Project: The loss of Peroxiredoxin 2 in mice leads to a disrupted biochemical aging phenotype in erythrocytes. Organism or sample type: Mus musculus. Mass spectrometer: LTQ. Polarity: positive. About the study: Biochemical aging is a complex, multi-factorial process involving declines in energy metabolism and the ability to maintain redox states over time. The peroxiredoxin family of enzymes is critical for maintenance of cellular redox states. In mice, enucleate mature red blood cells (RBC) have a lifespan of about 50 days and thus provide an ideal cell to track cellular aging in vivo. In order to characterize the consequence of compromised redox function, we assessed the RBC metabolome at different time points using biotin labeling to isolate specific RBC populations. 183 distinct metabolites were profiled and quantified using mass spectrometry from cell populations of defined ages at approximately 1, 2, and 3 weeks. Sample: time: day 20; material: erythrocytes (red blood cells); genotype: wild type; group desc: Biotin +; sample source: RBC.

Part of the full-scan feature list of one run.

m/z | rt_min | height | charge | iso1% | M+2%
465.2 | 5.71 | 2.1e4 | 1 | 47 | -
507.5 | 5.71 | 1.7e4 | - | - | -
467.3 | 5.71 | 1.7e4 | - | - | -
502.4 | 5.71 | 1.5e4 | - | - | -
677.7 | 5.71 | 1.5e4 | - | - | -
274.2 | 5.71 | 1.5e4 | - | - | -
405.3 | 5.71 | 1.4e4 | - | - | -
744.5 | 5.71 | 1.4e4 | - | - | -
700.0 | 5.71 | 1.3e4 | - | - | -
701.2 | 5.71 | 1.2e4 | - | - | -
610.2 | 5.71 | 1.2e4 | - | - | -
630.4 | 5.71 | 1.1e4 | - | - | -
563.7 | 5.71 | 1.1e4 | - | - | -
568.3 | 5.71 | 9.9e3 | - | - | -
837.6 | 5.72 | 7.0e4 | 1 | 79 | -
346.2 | 5.72 | 5.0e4 | - | - | -
384.3 | 5.72 | 3.7e4 | - | - | -
408.3 | 5.72 | 3.6e4 | - | - | -
406.4 | 5.72 | 3.2e4 | - | - | -
800.4 | 5.72 | 2.5e4 | - | - | -
393.2 | 5.72 | 2.5e4 | - | - | -
721.8 | 5.72 | 2.4e4 | - | - | -
542.4 | 5.72 | 2.0e4 | - | - | -
490.3 | 5.72 | 2.0e4 | - | - | -
340.4 | 5.72 | 1.7e4 | - | - | -
311.3 | 5.72 | 1.4e4 | - | - | -
726.7 | 5.72 | 1.0e4 | - | - | -
893.5 | 5.72 | 1.0e4 | - | - | -
813.3 | 5.72 | 8.0e4 | 1 | 44 | -
824.7 | 5.72 | 6.8e4 | - | - | -
817.5 | 5.72 | 6.2e4 | - | - | -
754.6 | 5.72 | 5.8e4 | - | - | -
798.5 | 5.72 | 5.5e4 | - | - | -
428.1 | 5.72 | 5.4e4 | - | - | -
824.0 | 5.72 | 4.8e4 | - | - | -
803.4 | 5.72 | 4.7e4 | - | - | -
409.2 | 5.72 | 4.4e4 | - | - | -
807.9 | 5.72 | 4.3e4 | - | - | -
819.5 | 5.72 | 3.8e4 | - | - | -
447.4 | 5.72 | 3.5e4 | - | - | -
820.7 | 5.72 | 3.3e4 | - | - | -
855.6 | 5.72 | 3.3e4 | 1 | 69 | -
434.4 | 5.72 | 2.7e4 | - | - | -
429.2 | 5.72 | 2.5e4 | - | - | -
869.5 | 5.72 | 2.3e4 | 1 | 74 | -
858.5 | 5.72 | 1.9e4 | - | - | -
852.5 | 5.72 | 1.8e4 | - | - | -
847.6 | 5.72 | 1.7e4 | - | - | -
703.8 | 5.72 | 1.4e4 | - | - | -
876.0 | 5.72 | 1.2e4 | - | - | -
886.7 | 5.72 | 1.2e4 | - | - | -
628.4 | 5.72 | 1.1e4 | - | - | -
801.7 | 5.73 | 4.7e4 | - | - | -
788.0 | 5.73 | 2.1e4 | - | - | -
635.5 | 5.73 | 1.5e4 | - | - | -
310.3 | 5.73 | 1.5e4 | - | - | -
749.4 | 5.73 | 1.4e4 | - | - | -
633.5 | 5.73 | 1.3e4 | - | - | -
796.4 | 5.74 | 6.4e4 | 1 | 51 | -
547.5 | 5.74 | 5.1e4 | - | - | -
838.5 | 5.74 | 4.6e4 | - | - | -
546.5 | 5.74 | 3.8e4 | - | - | -
390.4 | 5.74 | 2.7e4 | - | - | -
400.2 | 5.74 | 2.4e4 | - | - | -
720.5 | 5.74 | 2.0e4 | - | - | -
844.3 | 5.74 | 1.6e4 | 1 | 52 | -
860.6 | 5.74 | 1.5e4 | - | - | -
540.3 | 5.74 | 1.4e4 | - | - | -
590.4 | 5.74 | 1.2e4 | - | - | -
276.2 | 5.74 | 1.2e4 | - | - | -
587.6 | 5.74 | 1.1e4 | - | - | -
672.6 | 5.74 | 1.1e4 | - | - | -
398.4 | 5.74 | 5.5e4 | - | - | -
399.2 | 5.74 | 5.2e4 | - | - | -
530.9 | 5.74 | 2.6e4 | - | - | -
421.2 | 5.74 | 2.2e4 | - | - | -
553.5 | 5.74 | 1.9e4 | - | - | -
416.2 | 5.74 | 1.9e4 | - | - | -
729.1 | 5.74 | 1.9e4 | 1 | 65 | -
799.6 | 5.74 | 1.8e4 | - | - | -
895.9 | 5.74 | 1.6e4 | - | - | -
545.2 | 5.74 | 1.6e4 | - | - | -
464.3 | 5.74 | 1.3e4 | - | - | -
233.2 | 5.74 | 1.1e4 | - | - | -
501.6 | 5.75 | 4.4e4 | - | - | -
890.4 | 5.75 | 3.2e4 | 1 | 43 | -
802.5 | 5.75 | 3.0e4 | - | - | -
496.2 | 5.75 | 2.4e4 | - | - | -
780.4 | 5.75 | 1.9e4 | - | - | -
452.5 | 5.75 | 1.8e4 | - | - | -
504.3 | 5.75 | 1.5e4 | - | - | -
688.9 | 5.75 | 1.3e4 | - | - | -
435.4 | 5.76 | 3.7e4 | - | - | -
842.6 | 5.76 | 2.9e4 | - | - | -
368.3 | 5.76 | 2.6e4 | - | - | -
803.9 | 5.76 | 2.5e4 | - | - | -
436.6 | 5.76 | 1.8e4 | - | - | -
771.5 | 5.76 | 1.4e4 | - | - | -
235.2 | 5.76 | 1.1e4 | - | - | -
334.2 | 5.76 | 1.1e4 | - | - | -
818.4 | 5.76 | 5.4e4 | - | - | -
830.5 | 5.76 | 3.6e4 | - | - | -
831.4 | 5.76 | 3.5e4 | - | - | -
345.1 | 5.76 | 2.5e4 | - | - | -
336.3 | 5.76 | 2.1e4 | - | - | -
889.7 | 5.76 | 1.7e4 | - | - | -
358.2 | 5.76 | 1.6e4 | - | - | -
289.1 | 5.76 | 1.5e4 | - | - | -
316.1 | 5.76 | 1.2e4 | - | - | -
731.9 | 5.76 | 1.1e4 | - | - | -
865.2 | 5.76 | 1.1e4 | - | - | -
611.3 | 5.76 | 1.0e4 | - | - | -
439.4 | 5.77 | 4.8e4 | - | - | -
343.3 | 5.77 | 3.1e4 | - | - | -
412.6 | 5.77 | 3.1e4 | - | - | -
349.3 | 5.77 | 2.7e4 | - | - | -
778.4 | 5.77 | 2.3e4 | 1 | 31 | -
365.3 | 5.77 | 2.1e4 | - | - | -
299.2 | 5.77 | 2.1e4 | - | - | -
320.3 | 5.77 | 2.1e4 | - | - | -
828.6 | 5.77 | 2.0e4 | - | - | -
424.1 | 5.77 | 1.7e4 | - | - | -
243.2 | 5.77 | 1.6e4 | - | - | -
267.3 | 5.77 | 1.5e4 | - | - | -
257.2 | 5.77 | 1.4e4 | - | - | -
118.2 | 5.77 | 1.1e4 | - | - | -
842.1 | 5.78 | 7.4e4 | - | - | -
826.7 | 5.78 | 7.0e4 | - | - | -
360.3 | 5.78 | 7.0e4 | - | - | -
445.4 | 5.78 | 4.2e4 | - | - | -
432.4 | 5.78 | 2.6e4 | - | - | -
321.3 | 5.78 | 2.2e4 | - | - | -
843.6 | 5.78 | 2.2e4 | - | - | -
302.2 | 5.78 | 2.1e4 | - | - | -
479.2 | 5.78 | 1.7e4 | - | - | -
821.3 | 5.78 | 1.5e4 | - | - | -
438.4 | 5.78 | 1.4e4 | - | - | -
565.7 | 5.78 | 1.0e4 | - | - | -
369.5 | 5.78 | 4.0e4 | - | - | -
482.2 | 5.78 | 3.5e4 | - | - | -
423.1 | 5.78 | 2.5e4 | - | - | -
388.3 | 5.78 | 1.6e4 | - | - | -
743.5 | 5.78 | 9.8e3 | - | - | -
371.1 | 5.79 | 4.4e4 | - | - | -
481.5 | 5.79 | 1.9e4 | - | - | -
678.5 | 5.79 | 1.8e4 | - | - | -
352.4 | 5.79 | 1.7e4 | - | - | -
222.2 | 5.79 | 1.0e4 | - | - | -
718.3 | 5.80 | 6.1e4 | 1 | 68 | -
383.4 | 5.80 | 4.0e4 | - | - | -
344.1 | 5.80 | 3.9e4 | - | - | -
386.2 | 5.80 | 3.0e4 | - | - | -
532.2 | 5.80 | 2.2e4 | - | - | -
721.7 | 5.80 | 1.5e4 | - | - | -
219.1 | 5.80 | 1.4e4 | - | - | -
474.2 | 5.80 | 1.2e4 | - | - | -
536.1 | 5.80 | 1.1e4 | - | - | -
525.9 | 5.80 | 7.2e4 | 1 | 29 | 22
467.2 | 5.80 | 6.2e4 | 1 | 40 | -
366.3 | 5.80 | 2.2e4 | - | - | -
131.2 | 5.80 | 1.5e4 | - | - | -
608.6 | 5.80 | 1.3e4 | - | - | -
529.4 | 5.80 | 1.0e4 | - | - | -
853.6 | 5.81 | 3.9e4 | 1 | 42 | -
362.2 | 5.81 | 3.4e4 | - | - | -
190.2 | 5.81 | 2.2e4 | - | - | -
859.9 | 5.81 | 2.1e4 | - | - | -
478.0 | 5.81 | 2.0e4 | - | - | -
897.3 | 5.81 | 1.5e4 | - | - | -
176.1 | 5.81 | 1.5e4 | - | - | -
423.4 | 5.81 | 1.4e4 | - | - | -
137.2 | 5.81 | 1.2e4 | - | - | -
146.1 | 5.81 | 1.1e4 | - | - | -
139.1 | 5.81 | 1.1e4 | - | - | -
869.1 | 5.82 | 5.7e4 | - | - | -
871.2 | 5.82 | 5.5e4 | 1 | 33 | -
171.2 | 5.82 | 3.4e4 | - | - | -
178.2 | 5.82 | 2.0e4 | - | - | -
188.1 | 5.82 | 2.0e4 | - | - | -
179.2 | 5.82 | 2.0e4 | - | - | -
860.8 | 5.82 | 2.0e4 | - | - | -
538.4 | 5.82 | 1.9e4 | - | - | -
227.1 | 5.82 | 1.9e4 | - | - | -
437.3 | 5.82 | 1.8e4 | - | - | -
221.1 | 5.82 | 1.7e4 | - | - | -
237.2 | 5.82 | 1.6e4 | - | - | -
216.2 | 5.82 | 1.5e4 | - | - | -
884.3 | 5.82 | 1.4e4 | - | - | -
868.6 | 5.82 | 8.0e4 | - | - | -
871.7 | 5.82 | 3.3e4 | - | - | -
273.2 | 5.82 | 2.6e4 | - | - | -
836.0 | 5.82 | 2.5e4 | - | - | -
328.3 | 5.82 | 2.0e4 | - | - | -
822.8 | 5.82 | 2.0e4 | - | - | -
365.4 | 5.82 | 1.8e4 | - | - | -
672.3 | 5.82 | 1.7e4 | - | - | -
502.4 | 5.82 | 1.7e4 | - | - | -
586.5 | 5.82 | 1.7e4 | - | - | -
180.3 | 5.83 | 7.8e4 | - | - | -
872.6 | 5.83 | 3.3e4 | - | - | -
844.6 | 5.83 | 3.3e4 | - | - | -
409.2 | 5.83 | 3.2e4 | - | - | -
501.6 | 5.83 | 2.8e4 | - | - | -
799.4 | 5.83 | 2.6e4 | - | - | -
819.7 | 5.83 | 2.4e4 | - | - | -
215.2 | 5.83 | 2.3e4 | - | - | -
870.5 | 5.83 | 2.2e4 | - | - | -
730.5 | 5.83 | 1.2e4 | - | - | -
309.3 | 5.83 | 1.2e4 | - | - | -
348.2 | 5.83 | 1.2e4 | - | - | -
275.4 | 5.83 | 1.2e4 | - | - | -
369.4 | 5.84 | 4.7e4 | - | - | -
177.0 | 5.84 | 3.5e4 | - | - | -
224.1 | 5.84 | 2.6e4 | - | - | -
428.1 | 5.84 | 2.4e4 | - | - | -
124.2 | 5.84 | 2.3e4 | - | - | -
756.6 | 5.84 | 2.0e4 | - | - | -
606.2 | 5.84 | 1.8e4 | - | - | -
268.2 | 5.84 | 1.7e4 | - | - | -
606.8 | 5.84 | 1.7e4 | - | - | -
225.2 | 5.84 | 1.7e4 | - | - | -
290.1 | 5.84 | 1.6e4 | - | - | -
642.6 | 5.84 | 1.6e4 | - | - | -
252.3 | 5.84 | 1.5e4 | - | - | -
672.0 | 5.84 | 1.4e4 | - | - | -
846.6 | 5.84 | 1.4e4 | - | - | -
317.3 | 5.84 | 1.3e4 | - | - | -
319.2 | 5.84 | 1.3e4 | - | - | -
885.8 | 5.84 | 1.3e4 | - | - | -
443.4 | 5.84 | 1.3e4 | - | - | -
260.1 | 5.84 | 1.2e4 | - | - | -
289.4 | 5.84 | 1.1e4 | - | - | -
736.1 | 5.84 | 1.1e4 | - | - | -
892.3 | 5.84 | 1.0e4 | - | - | -
897.6 | 5.84 | 6.9e4 | 1 | 42 | 30
375.3 | 5.84 | 5.2e4 | - | - | -
208.2 | 5.84 | 4.3e4 | - | - | -
734.4 | 5.84 | 3.9e4 | 1 | 33 | -
234.1 | 5.84 | 3.3e4 | - | - | -
376.3 | 5.84 | 2.6e4 | - | - | -
239.2 | 5.84 | 2.4e4 | - | - | -
367.3 | 5.84 | 2.4e4 | - | - | -
874.4 | 5.84 | 2.3e4 | - | - | -
849.6 | 5.84 | 2.0e4 | - | - | -
296.2 | 5.84 | 1.9e4 | - | - | -
866.6 | 5.84 | 1.9e4 | - | - | -
774.6 | 5.84 | 1.8e4 | - | - | -
228.2 | 5.84 | 1.7e4 | - | - | -
642.3 | 5.84 | 1.7e4 | - | - | -
292.2 | 5.84 | 1.6e4 | - | - | -
690.2 | 5.84 | 1.5e4 | - | - | -
686.4 | 5.84 | 1.5e4 | - | - | -
864.7 | 5.84 | 1.5e4 | - | - | -
231.1 | 5.84 | 1.5e4 | - | - | -
145.1 | 5.84 | 1.5e4 | - | - | -
286.5 | 5.84 | 1.4e4 | - | - | -
716.7 | 5.84 | 1.3e4 | - | - | -
519.4 | 5.84 | 1.1e4 | - | - | -
196.0 | 5.85 | 3.8e4 | - | - | -
164.2 | 5.85 | 3.3e4 | - | - | -
103.2 | 5.85 | 2.9e4 | - | - | -
186.1 | 5.85 | 2.8e4 | - | - | -
223.2 | 5.85 | 2.6e4 | - | - | -
100.2 | 5.85 | 2.0e4 | - | - | -
183.2 | 5.85 | 2.0e4 | - | - | -
254.1 | 5.85 | 1.6e4 | - | - | -
162.0 | 5.85 | 1.5e4 | - | - | -
381.4 | 5.85 | 1.5e4 | - | - | -
776.7 | 5.85 | 1.5e4 | - | - | -
253.2 | 5.85 | 1.3e4 | - | - | -
667.6 | 5.85 | 1.1e4 | - | - | -
525.0 | 5.85 | 1.1e4 | - | - | -
867.7 | 5.86 | 6.1e4 | - | - | -
202.0 | 5.86 | 4.5e4 | - | - | -
195.0 | 5.86 | 4.4e4 | - | - | -
129.1 | 5.86 | 4.2e4 | - | - | -
168.1 | 5.86 | 3.8e4 | - | - | -
374.2 | 5.86 | 3.8e4 | - | - | -
114.2 | 5.86 | 2.6e4 | - | - | -
435.3 | 5.86 | 2.6e4 | - | - | -
554.4 | 5.86 | 2.5e4 | - | - | -
373.3 | 5.86 | 2.4e4 | - | - | -
645.7 | 5.86 | 2.4e4 | - | - | -
891.2 | 5.86 | 2.3e4 | - | - | -
605.6 | 5.86 | 2.2e4 | - | - | -
320.3 | 5.86 | 1.9e4 | - | - | -
211.2 | 5.86 | 1.9e4 | - | - | -
379.4 | 5.86 | 1.7e4 | - | - | -
743.7 | 5.86 | 1.6e4 | - | - | -
264.1 | 5.86 | 1.4e4 | - | - | -
249.2 | 5.86 | 1.4e4 | - | - | -
276.1 | 5.86 | 1.2e4 | - | - | -
894.4 | 5.86 | 1.2e4 | - | - | -
857.4 | 5.86 | 1.2e4 | - | - | -
843.7 | 5.86 | 1.1e4 | - | - | -
105.1 | 5.86 | 1.0e4 | - | - | -
534.3 | 5.86 | 1.0e4 | - | - | -
284.4 | 5.86 | 5.1e4 | - | - | -
807.8 | 5.86 | 4.5e4 | - | - | -
900.4 | 5.86 | 4.4e4 | - | - | -
477.8 | 5.86 | 4.1e4 | 1 | 42 | -
623.6 | 5.86 | 3.5e4 | 1 | 44 | -
538.0 | 5.86 | 3.2e4 | 1 | 37 | -
601.5 | 5.86 | 3.2e4 | - | - | -
184.2 | 5.86 | 3.1e4 | - | - | -
217.1 | 5.86 | 3.1e4 | - | - | -
882.4 | 5.86 | 3.0e4 | 1 | 56 | -
189.2 | 5.86 | 2.9e4 | - | - | -
425.4 | 5.86 | 2.7e4 | - | - | -
885.2 | 5.86 | 2.7e4 | - | - | -
313.3 | 5.86 | 2.6e4 | - | - | -
432.4 | 5.86 | 2.5e4 | - | - | -
280.1 | 5.86 | 2.5e4 | - | - | -
147.2 | 5.86 | 2.5e4 | - | - | -
163.2 | 5.86 | 2.4e4 | - | - | -
327.3 | 5.86 | 2.3e4 | - | - | -
230.2 | 5.86 | 1.9e4 | - | - | -
285.3 | 5.86 | 1.8e4 | - | - | -
626.7 | 5.86 | 1.6e4 | - | - | -
561.5 | 5.86 | 1.6e4 | - | - | -
244.2 | 5.86 | 1.4e4 | - | - | -
193.2 | 5.86 | 1.4e4 | - | - | -
294.2 | 5.86 | 1.4e4 | - | - | -
218.1 | 5.86 | 1.4e4 | - | - | -
261.2 | 5.86 | 1.4e4 | - | - | -
364.9 | 5.86 | 1.4e4 | - | - | -
666.3 | 5.86 | 1.2e4 | - | - | -
214.2 | 5.86 | 1.2e4 | - | - | -
524.1 | 5.86 | 1.1e4 | - | - | -
830.5 | 5.87 | 8.1e4 | - | - | -
205.1 | 5.87 | 6.2e4 | - | - | -
744.4 | 5.87 | 5.1e4 | 1 | 36 | -
406.3 | 5.87 | 3.5e4 | - | - | -
382.3 | 5.87 | 2.9e4 | - | - | -
840.1 | 5.87 | 2.7e4 | - | - | -
604.5 | 5.87 | 2.5e4 | - | - | -
436.2 | 5.87 | 2.3e4 | - | - | -
377.3 | 5.87 | 2.3e4 | - | - | -
300.3 | 5.87 | 2.0e4 | - | - | -
357.3 | 5.87 | 1.9e4 | - | - | -
900.8 | 5.87 | 1.9e4 | - | - | -
240.2 | 5.87 | 1.9e4 | - | - | -
609.9 | 5.87 | 1.3e4 | - | - | -
158.2 | 5.87 | 1.3e4 | - | - | -
649.6 | 5.87 | 1.2e4 | - | - | -
517.6 | 5.87 | 1.0e4 | - | - | -
831.8 | 5.88 | 8.6e4 | - | - | -
206.2 | 5.88 | 3.8e4 | - | - | -
579.4 | 5.88 | 3.6e4 | - | - | -
510.2 | 5.88 | 3.3e4 | 1 | 49 | -
745.3 | 5.88 | 3.1e4 | - | - | -
466.2 | 5.88 | 3.0e4 | - | - | -
336.4 | 5.88 | 2.8e4 | - | - | -
848.5 | 5.88 | 2.2e4 | - | - | -
602.3 | 5.88 | 2.1e4 | - | - | -
903.3 | 5.88 | 1.7e4 | - | - | -
288.2 | 5.88 | 1.7e4 | - | - | -
614.0 | 5.88 | 1.6e4 | - | - | -
845.5 | 5.88 | 1.6e4 | - | - | -
481.9 | 5.88 | 1.5e4 | - | - | -
851.4 | 5.88 | 1.4e4 | - | - | -
235.2 | 5.88 | 1.4e4 | - | - | -
560.6 | 5.88 | 1.2e4 | - | - | -
928.8 | 5.88 | 1.2e4 | - | - | -
262.1 | 5.88 | 1.1e4 | - | - | -
248.1 | 5.88 | 1.0e4 | - | - | -
557.6 | 5.88 | 4.2e4 | - | - | -
829.7 | 5.88 | 3.4e4 | - | - | -
827.7 | 5.88 | 3.2e4 | 1 | 63 | -
869.9 | 5.88 | 2.1e4 | - | - | -
191.2 | 5.88 | 2.0e4 | - | - | -
878.9 | 5.88 | 1.4e4 | - | - | -
463.5 | 5.88 | 1.4e4 | - | - | -
679.7 | 5.88 | 1.3e4 | - | - | -
468.6 | 5.88 | 1.3e4 | - | - | -
670.3 | 5.88 | 1.1e4 | - | - | -
872.3 | 5.88 | 1.1e4 | 1 | 78 | -
591.7 | 5.88 | 1.1e4 | - | - | -
200.9 | 5.89 | 5.6e4 | - | - | -
149.0 | 5.89 | 5.5e4 | - | - | -
806.8 | 5.89 | 5.4e4 | - | - | -
675.5 | 5.89 | 4.5e4 | 1 | 48 | -
519.7 | 5.89 | 2.5e4 | - | - | -
157.2 | 5.89 | 2.1e4 | - | - | -
697.5 | 5.89 | 1.8e4 | 1 | 52 | -
688.5 | 5.89 | 1.8e4 | - | - | -
559.9 | 5.89 | 1.4e4 | - | - | -
726.1 | 5.89 | 1.4e4 | - | - | -
930.0 | 5.89 | 1.4e4 | - | - | -
481.3 | 5.89 | 1.3e4 | - | - | -
567.3 | 5.89 | 1.2e4 | - | - | -
825.5 | 5.90 | 7.5e4 | - | - | -
807.2 | 5.90 | 4.8e4 | - | - | -
503.4 | 5.90 | 3.8e4 | 1 | 35 | -
926.7 | 5.90 | 3.1e4 | - | - | -
148.4 | 5.90 | 2.8e4 | - | - | -
513.6 | 5.90 | 2.5e4 | - | - | -
582.4 | 5.90 | 1.3e4 | - | - | -
608.3 | 5.90 | 1.1e4 | - | - | -
800.5 | 5.91 | 6.2e4 | - | - | -
